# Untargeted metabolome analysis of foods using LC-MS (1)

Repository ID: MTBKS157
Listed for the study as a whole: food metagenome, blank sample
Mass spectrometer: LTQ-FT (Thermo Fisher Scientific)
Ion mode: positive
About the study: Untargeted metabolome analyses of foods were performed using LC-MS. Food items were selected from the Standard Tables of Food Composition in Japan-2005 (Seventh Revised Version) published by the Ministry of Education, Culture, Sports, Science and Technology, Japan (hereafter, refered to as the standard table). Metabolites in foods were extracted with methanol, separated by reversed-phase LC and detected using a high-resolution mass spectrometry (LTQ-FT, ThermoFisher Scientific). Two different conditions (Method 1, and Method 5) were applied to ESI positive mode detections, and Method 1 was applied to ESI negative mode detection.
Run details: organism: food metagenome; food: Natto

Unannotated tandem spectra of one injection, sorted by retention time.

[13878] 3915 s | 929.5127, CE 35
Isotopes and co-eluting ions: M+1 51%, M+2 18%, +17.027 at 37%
519.5564: 26
557.7451: 25
816.5721: 100
866.8561: 33

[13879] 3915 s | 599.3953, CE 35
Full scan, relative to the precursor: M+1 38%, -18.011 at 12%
177.1235: 2
203.2392: 4
207.1138: 2
215.2495: 3
217.2584: 4
229.1587: 4
233.1994: 2
235.1201: 2
245.2135: 3
247.1730: 5
255.2940: 3
257.1924: 4
281.2333: 4
329.3712: 3
351.1351: 9
363.4137: 3
365.0739: 6
377.3450: 3
379.3162: 8
383.3793: 4
405.4360: 28
407.2068: 5
419.2488: 3
421.4537: 8
423.4667: 69
435.4463: 4
441.3904: 38
545.4670: 2
563.4276: 6
581.4596: 100

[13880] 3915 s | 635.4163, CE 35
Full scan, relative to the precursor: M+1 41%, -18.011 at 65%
275.2539: 16
287.1407: 45
487.2536: 13
488.1436: 18
505.2950: 26
521.0649: 89
557.0270: 21
565.5368: 45
575.3892: 21
600.3334: 30
618.1887: 100
619.4044: 36

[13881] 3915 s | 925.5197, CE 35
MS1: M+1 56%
426.2618: 64
488.1034: 38
571.6693: 41
590.5693: 52
613.4250: 100

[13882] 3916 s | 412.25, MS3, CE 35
268.1993: 7
286.2432: 80
287.2249: 2
313.3611: 6
366.3622: 36
384.1863: 100
394.1905: 6

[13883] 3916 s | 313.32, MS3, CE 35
97.9060: 17
143.1049: 10
187.1407: 100
223.2060: 16
224.2814: 4
241.2595: 79

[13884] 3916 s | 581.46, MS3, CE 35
173.3354: 9
189.3311: 10
203.1472: 19
217.1169: 6
223.0666: 10
229.2672: 7
239.0851: 11
241.1142: 4
242.9850: 18
253.2301: 20
255.2503: 12
257.3260: 15
267.0408: 31
269.4545: 10
279.3432: 7
281.3037: 29
325.1053: 8
329.4819: 25
351.4099: 13
353.2827: 20
359.8782: 7
363.7099: 17
365.6747: 8
405.3301: 100
419.5145: 17
421.4815: 11
423.5862: 4
457.3598: 8
471.3763: 47
495.1592: 11
511.3611: 31
537.6351: 10
545.5994: 12
563.4553: 27

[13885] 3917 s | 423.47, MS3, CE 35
133.0774: 24
147.0513: 8
151.1170: 23
165.0804: 12
173.0005: 13
174.9936: 17
177.3187: 60
190.9637: 10
201.2365: 13
205.1001: 5
213.3931: 6
215.2502: 13
217.2037: 24
233.4735: 12
243.1051: 48
245.1814: 8
253.2139: 19
259.4535: 6
271.2133: 28
297.5282: 10
299.4275: 12
313.6344: 17
323.3030: 18
325.4055: 48
329.5065: 10
365.6083: 14
405.5538: 100

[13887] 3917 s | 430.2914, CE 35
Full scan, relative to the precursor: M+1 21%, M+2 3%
286.8191: 6
313.3094: 58
384.2932: 32
394.2277: 2
412.2672: 100

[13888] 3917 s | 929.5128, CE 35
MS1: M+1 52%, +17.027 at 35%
377.8917: 32
614.5209: 82
812.7968: 100
887.8792: 36

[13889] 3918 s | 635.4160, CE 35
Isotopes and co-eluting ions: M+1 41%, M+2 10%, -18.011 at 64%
263.1486: 28
276.0293: 42
424.4833: 11
470.8934: 34
486.8675: 20
575.5624: 5
582.5132: 9
600.3033: 20
604.8306: 12
618.4053: 100

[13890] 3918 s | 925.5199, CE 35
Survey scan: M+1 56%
441.7059: 73
612.7482: 40
615.8300: 28
744.3390: 100
890.5393: 30

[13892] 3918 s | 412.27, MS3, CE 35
224.2209: 4
240.3117: 2
268.0996: 9
286.2858: 67
313.3440: 7
366.3602: 30
384.1862: 100
394.1486: 10

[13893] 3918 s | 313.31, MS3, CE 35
98.0078: 15
143.0838: 9
172.9834: 2
187.0686: 100
223.1927: 5
224.1655: 10
241.1838: 79

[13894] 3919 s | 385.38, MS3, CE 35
280.3370: 3
339.2682: 2
349.3559: 4
367.3625: 100

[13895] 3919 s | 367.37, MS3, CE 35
106.0207: 4
121.1811: 11
123.1433: 4
131.0476: 4
145.0819: 4
145.9019: 4
168.4605: 4
173.5277: 7
178.0109: 9
182.0461: 11
185.8102: 7
189.0853: 5
196.0472: 4
201.9647: 4
206.2811: 6
222.9748: 4
224.3783: 4
227.1989: 4
234.1107: 8
243.1905: 6
244.3771: 11
245.1957: 6
253.4412: 13
255.4109: 10
261.2348: 11
262.1756: 45
269.3246: 32
271.1193: 9
272.4329: 6
279.5738: 17
280.2618: 61
303.2998: 14
314.6192: 5
321.2865: 100
339.3972: 72
349.4069: 55

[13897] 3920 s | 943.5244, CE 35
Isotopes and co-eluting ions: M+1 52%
285.0566: 3
338.6629: 3
348.8860: 2
365.3289: 3
405.1700: 5
423.4437: 34
441.3102: 59
458.4965: 7
485.0825: 3
551.5939: 4
569.1938: 3
581.4733: 14
599.3749: 92
605.1360: 21
617.1442: 82
621.1658: 2
634.5232: 11
635.3525: 12
727.2508: 2
762.7835: 4
767.0349: 6
779.2267: 6
781.1228: 24
797.1454: 100
797.7888: 3
924.6838: 9
925.5147: 5

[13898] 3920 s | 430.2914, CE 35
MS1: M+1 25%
313.2705: 58
384.2782: 34
394.1752: 3
412.3115: 100

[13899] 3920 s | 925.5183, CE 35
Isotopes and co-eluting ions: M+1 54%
370.0502: 13
427.1221: 39
485.0821: 27
497.4793: 61
499.6918: 33
504.2332: 100
523.9008: 13
606.4328: 22
612.9833: 19
660.8879: 42
665.9824: 19
681.1880: 31
734.4759: 13
744.2424: 43
806.5897: 25
907.3712: 34

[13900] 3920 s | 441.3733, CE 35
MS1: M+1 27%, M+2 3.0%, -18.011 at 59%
190.9740: 2
203.1687: 5
207.2089: 4
215.2178: 2
229.1986: 2
273.2681: 3
287.2636: 3
301.2919: 3
383.3691: 4
393.4085: 3
411.4842: 6
423.4547: 100

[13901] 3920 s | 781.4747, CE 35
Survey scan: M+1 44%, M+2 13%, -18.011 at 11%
440.2592: 97
627.3539: 55
652.4146: 29
738.9317: 100
750.1818: 22
763.9874: 9

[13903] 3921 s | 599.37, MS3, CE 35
203.2283: 7
229.4297: 4
245.4008: 8
247.1291: 12
275.3373: 6
287.2938: 4
295.3111: 4
309.4698: 9
349.3924: 7
351.2060: 6
365.1309: 2
379.4296: 4
381.5707: 4
385.0906: 2
388.4879: 5
393.6646: 6
395.7710: 11
405.4628: 4
423.4473: 51
435.2812: 5
439.3864: 14
441.2714: 46
487.8565: 4
563.3502: 6
580.7617: 8
581.4570: 100

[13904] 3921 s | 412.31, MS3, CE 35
224.1513: 9
240.2538: 3
254.2150: 5
268.2963: 5
272.3022: 5
286.2803: 46
313.2657: 3
366.3277: 27
384.2896: 100
394.1991: 10

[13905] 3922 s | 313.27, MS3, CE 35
98.0446: 28
142.8682: 8
173.2401: 6
185.0981: 2
187.1376: 84
224.1671: 100
241.1689: 76
284.1678: 2

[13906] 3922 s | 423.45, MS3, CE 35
125.0138: 6
133.0631: 13
145.1517: 9
149.0151: 7
155.0618: 7
173.0555: 5
189.2927: 41
195.2200: 12
198.9003: 17
201.1046: 8
203.3424: 20
207.4186: 23
213.0493: 13
215.2365: 51
216.9685: 5
225.0815: 6
229.4430: 7
231.1611: 14
235.4435: 7
239.2445: 5
246.7885: 10
253.2984: 27
255.3659: 40
269.0474: 38
273.4808: 10
281.1631: 9
283.4780: 10
314.9271: 18
325.5366: 15
327.1215: 9
335.3508: 12
343.3860: 6
365.5524: 28
377.1864: 19
395.5009: 8
405.4226: 100

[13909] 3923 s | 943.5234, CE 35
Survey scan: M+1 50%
441.5051: 11
492.2162: 17
518.5546: 31
599.0628: 12
600.2805: 43
601.3554: 33
629.1848: 10
634.8253: 21
764.0687: 24
768.1925: 25
799.2498: 100
871.1227: 18
904.3585: 92
924.0925: 66
926.3383: 33
927.6130: 76

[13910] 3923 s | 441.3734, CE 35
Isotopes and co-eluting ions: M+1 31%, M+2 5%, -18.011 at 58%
195.2210: 9
203.1962: 5
215.1821: 3
221.1064: 2
227.2645: 2
229.1765: 6
233.1749: 8
235.2573: 2
243.1214: 2
247.0591: 5
256.7759: 3
261.3022: 3
283.1656: 2
287.2965: 3
297.2532: 2
299.2891: 2
381.3664: 2
383.2134: 4
405.3272: 14
411.3479: 11
423.3972: 100

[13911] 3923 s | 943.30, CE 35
527.2509: 100
817.1962: 22

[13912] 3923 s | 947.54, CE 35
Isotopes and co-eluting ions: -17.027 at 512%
585.7198: 37
601.1359: 100
609.2528: 23
691.8203: 33
800.0981: 81

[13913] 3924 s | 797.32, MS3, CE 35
379.2321: 42
423.5477: 49
441.2266: 29
563.2861: 28
581.5301: 54
599.3458: 100
617.2573: 12

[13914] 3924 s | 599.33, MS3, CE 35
189.0998: 7
190.9676: 4
201.0324: 7
202.9968: 10
215.1388: 7
227.2160: 8
229.2752: 13
231.2806: 3
243.2778: 9
245.3830: 3
250.5580: 3
254.9986: 3
259.1879: 4
271.1566: 5
275.6158: 6
293.3112: 6
295.2188: 4
323.2346: 4
332.6346: 10
351.1498: 12
357.3138: 8
365.5781: 8
383.3054: 7
403.6824: 9
405.4564: 30
411.3405: 9
419.2610: 18
421.3496: 20
423.3340: 90
424.0145: 3
441.5225: 39
475.0693: 3
550.9544: 9
563.2592: 11
571.4034: 8
581.4764: 100

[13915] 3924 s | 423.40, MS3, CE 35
145.0003: 42
150.3528: 41
159.1311: 27
163.1357: 17
205.4678: 22
217.4507: 28
219.2180: 17
227.3828: 25
245.2295: 25
255.4580: 100
269.3162: 22
283.2677: 38
285.2825: 55
288.4770: 14
295.2357: 45
299.3623: 28
304.1776: 67
327.4758: 23
365.5188: 99

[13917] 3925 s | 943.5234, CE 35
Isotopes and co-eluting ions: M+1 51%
384.1620: 77
599.4488: 70
797.3392: 23
868.1559: 54
871.7236: 37
910.3975: 100

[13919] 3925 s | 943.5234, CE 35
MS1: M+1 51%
406.3343: 34
425.4133: 42
459.3131: 42
488.2987: 25
596.6124: 9
599.0396: 33
599.7100: 48
601.1060: 21
619.1713: 8
646.3162: 16
743.5511: 7
752.6176: 29
799.1586: 67
837.1687: 15
855.9930: 100
927.4902: 29
933.7114: 83

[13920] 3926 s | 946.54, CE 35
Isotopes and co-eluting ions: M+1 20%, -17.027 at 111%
251.7510: 90
686.7198: 14
726.6351: 35
840.1140: 100
928.6176: 31

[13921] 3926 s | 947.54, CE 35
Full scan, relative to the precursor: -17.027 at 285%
293.1797: 27
312.8426: 10
440.1138: 20
619.0029: 25
621.5335: 27
703.3804: 36
737.5751: 13
801.3531: 100
816.6301: 9
830.6925: 5
929.7551: 38
930.3716: 30

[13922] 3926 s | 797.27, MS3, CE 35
350.9955: 11
405.7440: 14
423.0892: 23
425.5582: 11
441.3889: 100
581.4275: 16
599.3071: 32
617.0946: 14

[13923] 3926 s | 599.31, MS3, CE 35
203.1879: 9
211.0183: 7
219.3330: 10
221.1052: 12
231.1062: 7
239.0123: 8
245.1946: 26
253.3955: 2
257.2952: 8
261.5004: 9
281.2068: 3
283.3790: 13
286.9479: 25
315.1456: 2
329.0384: 2
377.3839: 2
379.3130: 22
383.3683: 24
405.4407: 22
411.4865: 5
413.4811: 5
417.2062: 22
419.4498: 5
423.4115: 75
435.2568: 3
440.9211: 17
441.5494: 22
443.4540: 11
447.6177: 9
459.6720: 11
471.2707: 10
519.4710: 14
529.2485: 10
581.4333: 100

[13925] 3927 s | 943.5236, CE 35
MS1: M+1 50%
283.2595: 12
286.8159: 5
405.2648: 4
423.3444: 28
441.3735: 34
457.1898: 39
467.0352: 5
505.3066: 16
581.4274: 19
599.2859: 46
617.4739: 16
620.7677: 8
741.7162: 6
775.1874: 6
797.5284: 100
882.4385: 7

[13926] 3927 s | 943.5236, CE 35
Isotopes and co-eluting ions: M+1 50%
581.5964: 13
599.6321: 8
618.2543: 17
709.3203: 7
779.9742: 27
798.4174: 32
799.3974: 15
814.2178: 12
825.4670: 12
847.1365: 10
847.9026: 13
903.2158: 100
926.6964: 8
